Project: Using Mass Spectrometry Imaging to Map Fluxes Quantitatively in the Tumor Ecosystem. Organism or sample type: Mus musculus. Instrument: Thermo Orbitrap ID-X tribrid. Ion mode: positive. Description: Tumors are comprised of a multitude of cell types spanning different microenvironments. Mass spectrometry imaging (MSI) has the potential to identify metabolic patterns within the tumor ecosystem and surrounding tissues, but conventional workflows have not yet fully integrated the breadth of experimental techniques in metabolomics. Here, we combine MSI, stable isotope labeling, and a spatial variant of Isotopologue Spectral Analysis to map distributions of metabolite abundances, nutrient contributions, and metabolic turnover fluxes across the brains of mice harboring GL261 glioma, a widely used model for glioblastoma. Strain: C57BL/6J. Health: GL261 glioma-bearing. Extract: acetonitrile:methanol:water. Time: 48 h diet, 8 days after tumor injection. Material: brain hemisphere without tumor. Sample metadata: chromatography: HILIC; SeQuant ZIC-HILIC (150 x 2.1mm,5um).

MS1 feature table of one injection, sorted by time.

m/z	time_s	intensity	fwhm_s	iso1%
76.039	409	1.4e4	9	-
334.073	409	1.2e4	7	-
173.021	409	1.2e4	11	-
102.045	409	1.1e4	9	-
175.108	409	9.7e3	7	-
332.066	409	9.6e3	9	-
347.025	409	5.9e3	9	-
113.107	409	5.4e3	14	-
129.066	409	4.6e3	27	-
120.068	410	8.0e4	7	-
119.065	410	5.9e4	9	-
194.085	410	4.5e4	46	-
118.060	410	4.0e4	9	-
83.060	410	3.5e4	13	-
130.050	410	2.6e4	18	-
147.076	410	2.3e4	11	-
97.028	410	1.9e4	9	-
219.070	410	1.8e4	9	-
112.051	410	1.6e4	11	-
294.040	410	1.0e4	9	-
132.102	410	9.5e3	38	-
85.067	410	8.5e3	7	-
100.076	410	7.2e3	22	-
90.021	410	6.2e3	26	-
221.065	410	5.9e3	13	-
88.112	412	7.4e4	16	-
283.142	412	6.8e4	11	-
106.049	412	6.1e4	7	-
282.139	412	5.5e4	11	-
285.149	412	5.1e4	11	-
281.136	412	4.4e4	11	-
262.046	412	3.7e4	11	-
286.153	412	3.7e4	11	-
280.132	412	3.2e4	11	-
279.129	412	2.6e4	11	-
159.076	412	2.5e4	9	-
176.961	412	2.0e4	9	-
263.050	412	1.6e4	25	-
271.104	412	1.5e4	11	-
170.092	412	1.3e4	16	-
198.050	412	1.2e4	7	-
95.060	412	1.2e4	23	-
228.111	412	1.0e4	11	-
177.105	412	9.8e3	20	-
278.126	412	9.2e3	7	-
284.146	414	8.1e4	11	-
210.087	414	6.1e4	9	16
230.120	414	3.7e4	7	-
497.142	414	2.6e4	11	-
496.138	414	2.5e4	9	-
90.091	414	2.3e4	26	-
148.080	414	2.2e4	13	-
498.145	414	2.0e4	9	-
110.070	414	1.9e4	11	-
495.135	414	1.8e4	9	-
158.154	414	1.5e4	20	-
511.097	414	1.4e4	9	-
494.131	414	1.3e4	9	-
181.108	414	1.2e4	7	-
493.128	414	1.1e4	9	-
260.081	414	1.1e4	9	-
204.086	414	8.4e3	9	-
309.129	414	8.0e3	7	-
226.159	414	8.0e3	13	-
276.119	414	6.1e3	11	-
259.078	414	6.0e3	7	-
138.066	414	4.8e3	15	-
153.077	416	4.3e4	20	-
87.054	416	2.3e4	13	-
249.096	416	2.0e4	7	-
126.022	416	1.7e4	11	-
234.077	416	1.7e4	20	-
176.971	416	1.7e4	7	-
86.051	416	1.6e4	13	-
113.071	416	1.5e4	9	-
191.066	416	9.2e3	9	-
123.964	416	8.8e3	11	-
325.106	416	7.9e3	9	-
560.063	416	6.9e3	7	-
202.228	416	6.7e3	15	-
262.103	416	5.2e3	20	-
96.044	416	4.3e3	17	-
168.065	416	3.5e3	17	-
160.080	418	6.0e4	9	19
570.113	418	6.0e4	11	28
177.106	418	5.9e4	9	-
564.093	418	5.6e4	9	-
563.089	418	4.4e4	11	-
569.109	418	3.5e4	11	-
116.143	418	3.4e4	54	-
568.106	418	3.1e4	11	-
136.062	418	2.6e4	13	-
105.045	418	2.4e4	11	-
130.159	418	2.3e4	26	-
587.078	418	1.9e4	9	-
190.107	418	1.8e4	18	-
121.966	418	1.6e4	11	-
582.061	418	1.6e4	9	-
178.110	418	1.4e4	7	-
86.060	418	1.3e4	22	-
